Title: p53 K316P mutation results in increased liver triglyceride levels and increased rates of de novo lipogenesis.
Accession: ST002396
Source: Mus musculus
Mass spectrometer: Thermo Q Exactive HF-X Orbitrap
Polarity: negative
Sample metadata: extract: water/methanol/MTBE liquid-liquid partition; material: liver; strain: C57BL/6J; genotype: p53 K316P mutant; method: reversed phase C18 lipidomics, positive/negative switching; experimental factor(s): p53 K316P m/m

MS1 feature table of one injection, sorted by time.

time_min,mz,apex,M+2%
4.42,444.992,9.5e4,-
4.42,449.004,8.0e4,-
4.45,236.996,1.1e5,-
4.45,459.026,1.0e5,-
4.45,379.001,9.7e4,-
4.45,411.006,6.4e4,-
4.47,1799.111,1.5e5,-
4.47,542.090,1.3e5,-
4.47,320.997,9.1e4,-
4.49,291.007,1.1e5,-
4.49,439.001,8.5e4,-
4.51,1765.950,1.5e5,-
4.51,490.995,1.1e5,-
4.51,284.020,9.7e4,-
4.51,248.996,9.3e4,-
4.54,1135.755,2.2e5,-
4.54,286.993,1.4e5,-
4.54,268.986,1.2e5,-
4.54,433.011,1.0e5,-
4.54,370.994,8.7e4,-
4.56,1265.981,1.5e5,-
4.56,356.997,1.2e5,-
4.56,464.998,1.1e5,-
4.59,267.152,1.6e5,-
4.61,421.227,5.8e5,-
4.61,429.106,4.3e5,73
4.61,713.286,1.9e5,-
4.61,513.311,1.6e5,-
4.61,275.169,1.4e5,-
4.61,327.006,1.1e5,-
4.61,371.014,8.4e4,-
4.63,441.253,6.9e5,-
4.63,279.164,4.9e5,-
4.63,485.280,4.4e5,-
4.63,469.284,2.9e5,-
4.63,365.164,2.9e5,-
4.63,218.756,2.7e5,-
4.63,254.986,1.9e5,-
4.63,637.517,1.4e5,-
4.66,439.135,4.1e5,-
4.66,449.164,3.8e5,-
4.66,804.264,2.3e5,-
4.66,653.265,2.1e5,-
4.66,843.065,2.0e5,-
4.66,658.527,1.9e5,-
4.66,242.987,1.8e5,-
4.66,266.987,1.7e5,-
4.66,297.243,1.7e5,-
4.66,780.604,1.7e5,-
4.66,395.247,1.2e5,-
4.66,531.027,1.1e5,-
4.66,508.557,1.0e5,-
4.68,397.227,1.1e6,-
4.68,321.211,1.1e6,-
4.68,636.351,6.9e5,-
4.68,381.232,6.5e5,-
4.68,608.267,5.0e5,-
4.68,833.480,3.6e5,-
4.68,862.577,3.0e5,-
4.68,323.190,2.9e5,-
4.68,307.195,2.6e5,-
4.68,367.216,2.5e5,-
4.68,627.488,2.2e5,-
4.68,909.037,1.8e5,-
4.68,864.537,1.7e5,-
4.68,298.994,1.6e5,-
4.68,467.014,1.6e5,-
4.68,617.359,1.5e5,-
4.68,371.221,1.4e5,-
4.68,304.984,1.4e5,-
4.68,455.014,1.4e5,-
4.68,253.217,1.3e5,-
4.71,297.153,1.1e6,-
4.71,337.206,1.0e6,-
4.71,1615.088,7.1e5,-
4.71,1227.701,5.6e5,-
4.71,1159.714,5.5e5,-
4.71,425.258,4.5e5,-
4.71,668.288,3.5e5,-
4.71,736.276,3.4e5,-
4.71,509.289,3.2e5,-
4.71,704.337,2.4e5,-
4.71,1191.651,2.0e5,-
4.71,585.353,1.9e5,-
4.71,1295.687,1.9e5,-
4.71,411.243,1.5e5,-
4.71,351.221,1.4e5,-
4.71,435.360,1.3e5,-
4.71,316.984,1.2e5,-
4.71,347.013,9.2e4,-
4.73,473.283,6.0e5,-
4.73,329.249,5.4e5,-
4.73,242.176,4.4e5,-
4.73,558.334,3.3e5,-
4.73,639.533,3.1e5,-
4.73,529.306,2.9e5,-
4.73,341.109,2.2e5,-
4.73,573.332,2.1e5,-
4.73,557.336,2.1e5,-
4.73,792.648,2.0e5,-
4.73,409.263,1.8e5,-
4.73,442.256,1.8e5,-
4.73,568.118,1.7e5,-
4.73,790.633,1.4e5,-
4.73,344.997,1.4e5,-
4.73,452.307,1.4e5,-
4.73,772.323,1.4e5,-
4.73,373.010,1.2e5,-
4.73,475.002,1.1e5,-
4.73,355.020,9.2e4,-
4.75,534.357,3.5e5,-
4.75,365.237,2.9e5,-
4.75,782.617,1.7e5,-
4.75,486.283,1.5e5,-
4.75,583.040,1.2e5,-
4.75,399.007,9.3e4,-
4.78,594.379,3.9e5,-
4.78,250.936,1.4e5,-
4.80,832.477,7.6e5,-
4.80,430.995,1.0e5,-
4.80,439.020,8.7e4,-
4.80,439.001,8.1e4,-
4.83,629.039,2.1e5,-
4.83,863.606,1.6e5,-
4.83,807.623,1.5e5,-
4.83,433.011,1.1e5,-
4.83,315.007,1.0e5,-
4.83,370.995,7.9e4,-
4.85,1265.982,1.3e5,-
4.85,377.005,1.0e5,-
4.85,396.991,9.3e4,-
4.85,641.468,9.1e4,-
4.85,459.026,8.3e4,-
4.85,445.011,8.3e4,-
4.87,480.151,1.7e5,-
4.87,482.148,1.2e5,-
4.87,413.004,1.0e5,-
4.87,291.007,6.7e4,-
4.89,656.522,1.7e5,-
4.89,623.300,1.3e5,-
4.89,616.285,1.2e5,-
4.89,280.985,1.1e5,-
4.89,485.005,1.1e5,-
4.89,408.991,1.1e5,-
4.89,501.017,1.1e5,-
4.89,356.998,1.0e5,-
4.89,386.989,8.4e4,-
4.89,354.981,7.3e4,-
4.92,548.299,3.7e5,-
4.92,629.504,2.4e5,-
4.92,407.103,2.3e5,-
4.92,387.025,1.4e5,-
4.92,346.994,1.2e5,-
4.92,338.988,1.2e5,-
4.92,710.426,1.1e5,-
4.92,350.989,1.1e5,-
4.92,332.998,1.1e5,-
4.92,375.007,9.1e4,-
4.92,278.987,8.8e4,-
4.94,405.106,3.5e5,-
4.94,580.235,2.7e5,-
4.94,308.998,1.1e5,-
4.94,477.017,1.1e5,-
4.94,305.003,9.7e4,-
4.94,495.007,9.2e4,-
4.94,570.207,9.0e4,-
4.94,487.001,8.9e4,-
4.97,204.989,1.4e5,-
4.97,304.984,1.3e5,-
4.97,440.075,1.3e5,-
4.97,236.996,8.8e4,-
4.99,396.219,5.1e5,-
4.99,314.988,1.1e5,-
4.99,1185.833,1.1e5,-
4.99,435.007,1.0e5,-
4.99,421.010,9.4e4,-
4.99,300.992,9.4e4,-
5.01,506.326,1.4e5,-
5.01,423.008,1.1e5,-
5.01,257.004,1.0e5,-
5.01,669.460,7.7e4,-
5.01,272.996,7.4e4,-
5.03,449.375,2.6e5,-
5.03,863.506,2.6e5,-
5.03,447.007,1.0e5,-
5.03,307.000,9.5e4,-
5.03,401.004,9.4e4,-
5.03,339.007,8.3e4,-
5.03,529.031,7.7e4,-
5.03,250.995,7.5e4,-
5.03,384.992,7.4e4,-
5.06,863.527,4.0e5,-
5.06,374.989,1.1e5,-
5.06,416.999,1.1e5,-
5.06,405.017,1.1e5,-
5.06,331.000,9.9e4,-
5.08,1765.948,1.6e5,-
5.08,449.023,9.7e4,-
5.08,247.000,9.6e4,-
5.08,268.986,9.4e4,-
5.08,360.991,8.7e4,-
5.08,469.010,8.0e4,-
5.08,442.019,7.8e4,-
5.10,258.021,1.7e5,-
5.10,284.020,1.2e5,-
5.10,302.031,1.0e5,-
5.10,862.525,9.4e4,-
5.10,248.996,7.2e4,-
5.12,1216.831,1.3e5,-
5.12,235.926,9.2e4,-
5.12,383.014,7.4e4,-
5.12,353.004,7.3e4,-
5.14,218.758,1.4e5,-
5.14,391.001,1.4e5,-
5.14,1566.965,1.0e5,-
5.14,292.984,9.1e4,-
5.16,281.003,8.3e4,-
5.22,843.064,1.4e5,-
5.24,845.075,1.3e5,-
5.27,296.997,1.0e5,-
5.27,487.021,9.4e4,-
5.27,323.013,6.6e4,-
5.29,683.043,1.0e5,-
5.29,332.998,9.9e4,-
5.29,456.992,7.0e4,-
5.31,220.984,9.7e4,-
5.31,374.988,9.3e4,-
5.31,322.993,8.6e4,-
5.31,412.987,8.0e4,-
5.31,232.984,6.7e4,-
5.33,401.004,8.6e4,-
5.35,356.998,1.1e5,-
5.35,411.006,1.0e5,-
5.35,236.995,9.5e4,-
5.35,485.004,8.6e4,-
5.35,451.020,7.6e4,-
5.36,430.994,8.8e4,-
5.36,494.363,8.8e4,-
5.36,406.995,6.7e4,-
5.38,447.008,1.1e5,-
5.38,432.992,9.8e4,-
5.38,327.006,8.4e4,-
5.40,522.357,4.4e5,-
5.40,582.378,4.0e5,-
5.40,864.524,1.6e5,-
5.40,569.024,8.5e4,-
5.40,347.012,7.9e4,-
5.43,218.753,2.3e5,-
5.43,382.995,1.2e5,-
5.43,415.001,9.5e4,-
5.43,363.007,7.6e4,-
5.43,367.019,7.4e4,-
5.45,499.365,1.7e5,-
5.45,300.991,1.3e5,-
5.45,264.991,8.7e4,-
5.47,1217.833,7.8e4,-
5.49,464.315,3.0e5,-
5.49,845.074,1.4e5,-
5.49,471.007,1.1e5,-
5.49,315.007,7.1e4,-
5.51,862.587,3.4e5,-
5.51,487.021,9.5e4,-
5.53,477.305,4.0e5,-
5.53,1216.830,1.6e5,-
5.53,451.001,1.2e5,-
5.53,523.002,1.1e5,-
5.53,216.989,1.0e5,-
5.53,490.995,9.0e4,-
5.55,312.991,7.5e4,-
5.57,341.109,8.1e4,-
5.59,300.991,1.2e5,-
5.59,260.021,7.9e4,-
5.59,365.004,7.2e4,-
5.61,218.756,1.5e5,-
5.61,363.007,8.8e4,-
5.63,463.289,3.4e5,-
5.63,464.293,1.7e5,-
5.63,466.331,1.3e5,-
5.63,411.006,8.8e4,-
5.65,336.991,7.8e4,-
5.65,442.019,7.6e4,-
5.67,525.018,1.2e5,-
5.67,864.517,1.1e5,-
5.67,337.009,7.2e4,-
5.67,220.984,7.0e4,-
5.69,310.993,9.0e4,-
5.69,403.000,8.9e4,-
5.69,449.023,8.5e4,-
5.69,404.998,7.1e4,-
5.72,375.006,8.1e4,-
5.72,481.011,6.7e4,-
5.73,401.004,1.1e5,-
5.73,367.019,9.4e4,-
5.73,413.003,6.6e4,-
5.75,417.016,9.0e4,-
5.75,1075.076,9.0e4,-
5.78,710.427,1.3e5,-
5.78,1265.979,1.3e5,-
5.78,437.023,9.7e4,-
5.80,1800.118,2.4e5,-
5.80,382.995,1.2e5,-
5.80,452.998,1.1e5,-
5.80,316.984,1.0e5,-
5.80,425.004,7.5e4,-
5.82,893.041,1.9e5,-
5.82,863.604,1.6e5,-
5.82,1765.951,1.3e5,-
5.82,416.998,1.1e5,-
5.82,861.605,1.1e5,-
5.82,457.010,1.1e5,-
5.82,709.106,1.0e5,-
5.82,517.011,9.6e4,-
5.82,385.010,9.3e4,-
5.82,454.995,8.4e4,-
5.82,367.000,7.2e4,-
5.84,863.509,3.0e5,-
5.84,383.103,1.5e5,-
5.84,264.991,1.5e5,-
5.84,640.516,1.4e5,-
5.84,435.007,1.3e5,-
5.84,391.001,1.3e5,-
5.84,537.017,1.2e5,-
5.84,406.995,1.2e5,-
5.84,380.997,1.1e5,-
5.84,236.996,1.1e5,-
5.84,322.993,1.1e5,-
5.84,439.002,7.7e4,-
5.86,331.000,1.3e5,-
5.86,235.926,1.1e5,-
5.86,296.997,9.0e4,-
5.86,407.014,6.2e4,-
5.89,485.280,1.9e5,-
5.89,416.075,1.5e5,-
5.89,432.992,1.4e5,-
5.89,928.496,1.2e5,-
5.89,418.995,8.7e4,-
5.89,377.004,7.7e4,-
5.91,397.227,4.2e5,-
5.91,381.106,2.5e5,-
5.91,310.178,1.4e5,-
5.91,461.004,1.2e5,-
5.91,370.994,1.1e5,-
5.91,257.004,1.1e5,-
5.91,340.984,1.1e5,-
5.91,347.013,9.4e4,-
5.91,302.988,9.0e4,-
5.91,355.020,8.0e4,-
5.93,266.152,4.5e5,-
5.93,851.483,3.5e5,-
5.93,255.233,3.0e5,-
5.93,877.500,2.9e5,-
5.93,425.258,1.9e5,-
5.93,356.998,9.7e4,-
5.93,569.024,8.5e4,-
5.95,337.206,3.1e5,-
5.95,866.475,3.0e5,-
5.95,421.227,1.7e5,-
5.95,267.144,1.6e5,-
5.95,279.164,1.6e5,-
5.95,445.010,1.5e5,-
5.95,656.523,1.1e5,-
5.95,350.126,9.9e4,-
5.95,250.995,9.4e4,-
5.98,353.201,6.2e5,-
5.98,473.283,1.9e5,-
5.98,469.285,1.6e5,-
5.98,580.339,1.2e5,-
5.98,415.001,1.0e5,-
5.98,451.019,1.0e5,-
5.98,351.007,1.0e5,-
5.98,834.552,9.9e4,-
5.98,465.017,9.4e4,-
5.98,284.020,8.9e4,-
6.00,525.017,1.2e5,-
6.00,430.995,1.2e5,-
6.00,355.001,9.7e4,-
6.00,327.006,9.7e4,-
6.02,407.122,4.1e5,-
6.02,444.087,2.1e5,-
6.02,442.091,1.9e5,-
6.02,373.011,1.2e5,-
6.02,248.996,8.2e4,-
6.05,281.249,2.6e5,-
6.05,409.119,2.4e5,-
6.05,455.014,1.6e5,-
6.05,358.995,1.5e5,-
6.05,413.004,1.3e5,-
6.05,492.991,1.2e5,-
6.05,298.994,1.1e5,-
6.05,555.007,9.2e4,-
6.05,458.989,8.5e4,-
6.07,350.989,1.5e5,-
6.07,491.320,1.3e5,-
6.07,216.989,1.2e5,-
6.07,332.998,1.1e5,-
6.07,490.995,9.9e4,-
6.07,302.031,9.9e4,-
6.09,596.394,1.2e6,13
6.09,536.373,1.2e6,-
6.09,1228.830,1.6e5,-
